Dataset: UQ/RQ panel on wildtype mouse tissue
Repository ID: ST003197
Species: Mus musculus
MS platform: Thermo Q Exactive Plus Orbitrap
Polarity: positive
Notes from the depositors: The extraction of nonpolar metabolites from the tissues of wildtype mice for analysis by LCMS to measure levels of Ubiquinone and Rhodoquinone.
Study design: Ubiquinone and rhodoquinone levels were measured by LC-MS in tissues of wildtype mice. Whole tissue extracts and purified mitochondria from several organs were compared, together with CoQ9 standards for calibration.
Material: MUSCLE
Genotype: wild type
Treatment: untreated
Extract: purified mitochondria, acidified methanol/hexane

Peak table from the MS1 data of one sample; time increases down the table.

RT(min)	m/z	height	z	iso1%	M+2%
7.48	605.532	1.9e4	-	-	-
7.48	858.664	1.5e4	-	-	-
7.48	633.456	1.5e4	-	-	-
7.48	819.594	1.5e4	-	-	-
7.48	943.722	1.4e4	-	-	-
7.49	966.731	3.9e4	-	-	-
7.49	686.534	2.0e4	-	-	-
7.49	651.450	2.0e4	-	-	-
7.49	661.504	1.9e4	-	-	-
7.49	705.514	1.6e4	-	-	-
7.49	790.587	1.4e4	-	-	-
7.49	958.883	1.4e4	-	-	-
7.51	732.800	1.8e4	1	68	-
7.52	939.715	4.7e4	-	-	-
7.52	835.578	1.9e4	-	-	-
7.52	649.446	1.9e4	-	-	-
7.52	775.579	1.6e4	-	-	-
7.52	652.451	1.5e4	-	-	-
7.52	811.565	1.4e4	-	-	-
7.53	713.443	1.9e4	-	-	-
7.54	905.855	2.0e4	-	-	-
7.54	689.523	1.5e4	-	-	-
7.55	932.874	1.6e4	-	-	-
7.55	661.493	1.4e4	-	-	-
7.55	927.724	1.4e4	-	-	-
7.56	940.718	3.8e4	1	91	-
7.56	917.704	3.0e4	-	-	-
7.56	867.689	2.9e4	-	-	-
7.56	649.431	2.3e4	-	-	-
7.56	967.717	2.2e4	-	-	-
7.56	885.680	2.1e4	-	-	-
7.56	943.707	1.7e4	-	-	-
7.56	703.416	1.5e4	-	-	-
7.56	643.373	1.4e4	-	-	-
7.57	605.419	1.7e4	-	-	-
7.58	673.534	1.7e4	-	-	-
7.58	689.532	1.6e4	-	-	-
7.58	943.719	1.4e4	-	-	-
7.59	612.505	1.5e4	-	-	-
7.59	863.618	1.4e4	-	-	-
7.60	937.721	2.6e4	-	-	-
7.60	793.597	2.1e4	-	-	-
7.61	730.564	2.4e4	-	-	-
7.62	913.706	4.6e4	1	54	57
7.62	647.467	1.4e4	-	-	-
7.63	904.855	2.4e4	-	-	-
7.63	910.695	2.1e4	-	-	-
7.66	753.510	2.2e4	-	-	-
7.66	776.575	1.8e4	-	-	-
7.66	656.524	1.8e4	-	-	-
7.67	893.701	6.8e4	-	-	-
7.67	911.703	4.2e4	-	-	-
7.67	935.703	2.4e4	-	-	-
7.67	891.682	2.3e4	-	-	-
7.67	669.430	2.0e4	-	-	-
7.67	788.610	1.9e4	-	-	-
7.67	884.672	1.7e4	-	-	-
7.67	775.575	1.6e4	-	-	-
7.67	841.669	1.6e4	-	-	-
7.68	885.691	2.5e4	-	-	-
7.69	615.586	5.3e4	-	-	-
7.69	817.450	2.1e4	-	-	-
7.69	717.555	1.6e4	-	-	-
7.69	774.584	1.5e4	-	-	-
7.71	749.541	1.4e4	-	-	-
7.71	787.603	1.4e4	-	-	-
7.74	751.529	1.9e4	-	-	-
7.75	851.809	2.2e4	-	-	-
7.75	601.468	2.0e4	-	-	-
7.75	710.504	1.8e4	-	-	-
7.75	677.482	1.7e4	-	-	-
7.75	933.689	1.5e4	-	-	-
7.75	915.703	1.5e4	-	-	-
7.75	880.609	1.5e4	-	-	-
7.75	868.683	1.4e4	-	-	-
7.76	689.524	1.4e4	-	-	-
7.78	731.484	1.7e4	-	-	-
7.80	731.493	2.0e4	-	-	-
7.80	682.485	2.0e4	-	-	-
7.81	645.507	1.7e4	-	-	-
7.81	689.533	1.6e4	-	-	-
7.81	649.443	1.6e4	1	43	-
7.82	937.738	3.2e4	-	-	-
7.84	690.525	1.7e4	-	-	-
7.85	668.621	7.3e4	1	43	-
7.85	696.651	6.0e4	1	49	12
7.85	938.745	2.1e4	-	-	-
7.85	639.606	1.9e4	-	-	-
7.85	925.761	1.6e4	-	-	-
7.86	911.728	5.2e4	1	60	-
7.86	666.639	4.5e4	1	44	-
7.86	640.592	3.5e4	-	-	-
7.86	748.554	2.3e4	-	-	-
7.86	605.419	2.0e4	-	-	-
7.86	936.711	1.4e4	-	-	-
7.87	666.464	1.8e4	-	-	-
7.87	916.856	1.6e4	-	-	-
7.88	891.848	1.6e4	-	-	-
7.88	647.462	1.4e4	-	-	-
7.90	643.519	1.5e4	-	-	-
7.91	638.604	3.7e4	-	-	-
7.91	890.824	3.0e4	1	37	-
7.91	937.726	2.9e4	-	-	-
7.91	656.524	1.6e4	-	-	-
7.91	874.793	1.5e4	-	-	-
7.91	617.474	1.4e4	-	-	-
7.91	927.711	1.4e4	-	-	-
7.92	879.609	2.4e4	1	69	-
7.92	673.527	1.8e4	-	-	-
7.92	884.678	1.8e4	-	-	-
7.92	677.474	1.6e4	-	-	-
7.92	936.722	1.4e4	-	-	-
7.93	885.705	3.2e4	-	-	-
7.93	864.809	1.8e4	1	61	-
7.97	638.614	3.8e4	-	-	-
8.00	886.713	2.1e4	1	77	-
8.00	836.584	1.5e4	1	70	-
8.00	928.717	1.4e4	-	-	-
8.00	909.684	3.4e4	1	64	-
8.00	937.712	2.5e4	-	-	-
8.00	912.716	2.3e4	-	-	-
8.00	661.504	2.2e4	-	-	-
8.00	817.448	1.9e4	-	-	-
8.00	934.889	1.4e4	-	-	-
8.01	649.443	2.0e4	-	-	-
8.01	876.804	1.8e4	-	-	-
8.01	933.692	1.8e4	-	-	-
8.01	863.617	1.4e4	-	-	-
8.01	927.726	1.4e4	-	-	-
8.01	941.711	1.6e4	-	-	-
8.01	938.718	1.6e4	-	-	-
8.01	700.557	1.8e4	-	-	-
8.01	791.557	1.6e4	-	-	-
8.01	721.498	1.6e4	-	-	-
8.02	884.685	1.9e4	-	-	-
8.02	751.527	1.8e4	-	-	-
8.02	879.804	1.4e4	-	-	-
8.02	689.528	1.7e4	-	-	-
8.02	883.667	2.5e4	-	-	-
8.03	767.532	1.9e4	-	-	-
8.03	792.595	2.7e4	-	-	-
8.03	777.580	1.6e4	-	-	-
8.03	776.580	1.5e4	-	-	-
8.03	892.855	1.4e4	-	-	-
8.04	924.754	2.7e4	-	-	-
8.04	601.476	1.7e4	-	-	-
8.04	659.515	1.6e4	-	-	-
8.04	880.615	1.5e4	-	-	-
8.04	896.708	4.1e4	-	-	-
8.04	732.555	2.1e4	-	-	-
8.04	748.558	1.7e4	-	-	-
8.05	796.526	2.2e4	-	-	-
8.05	907.651	2.1e4	-	-	-
8.05	910.694	1.9e4	-	-	-
8.05	879.597	1.8e4	-	-	-
8.05	858.667	1.7e4	-	-	-
8.05	938.716	1.4e4	-	-	-
8.05	750.523	2.4e4	-	-	-
8.05	793.611	1.5e4	-	-	-
8.05	841.672	1.5e4	-	-	-
8.05	936.703	1.5e4	-	-	-
8.05	677.482	1.6e4	-	-	-
8.06	930.867	1.5e4	-	-	-
8.07	730.561	1.8e4	-	-	-
8.07	775.576	1.5e4	-	-	-
8.07	706.781	1.4e4	-	-	-
8.07	638.615	3.6e4	1	49	-
8.07	817.447	2.4e4	-	-	-
8.07	726.456	2.0e4	-	-	-
8.07	835.573	1.9e4	-	-	-
8.07	661.507	1.9e4	1	34	-
8.07	796.545	1.6e4	-	-	-
8.08	645.507	2.0e4	-	-	-
8.08	811.565	1.5e4	-	-	-
8.08	690.525	1.6e4	1	56	-
8.08	925.751	2.2e4	-	-	-
8.08	872.726	1.8e4	-	-	-
8.08	843.694	1.4e4	-	-	-
8.09	935.684	1.9e4	-	-	-
8.09	790.588	1.4e4	-	-	-
8.09	615.585	6.3e4	-	-	-
8.09	731.488	2.0e4	-	-	-
8.09	890.856	1.8e4	-	-	-
8.09	774.590	1.5e4	-	-	-
8.09	748.551	1.8e4	-	-	-
8.09	744.580	1.6e4	-	-	-
8.10	818.834	1.6e4	-	-	-
8.10	880.625	1.4e4	-	-	-
8.10	895.821	1.9e4	-	-	-
8.10	689.516	1.4e4	-	-	-
8.10	791.555	1.4e4	-	-	-
8.10	911.705	4.5e4	-	-	-
8.10	868.694	2.2e4	-	-	-
8.10	899.750	1.7e4	-	-	-
8.10	677.488	1.7e4	-	-	-
8.10	776.585	1.6e4	-	-	-
8.10	927.737	1.5e4	-	-	-
8.11	823.798	2.0e4	-	-	-
8.11	907.845	1.9e4	-	-	-
8.11	861.600	1.4e4	-	-	-
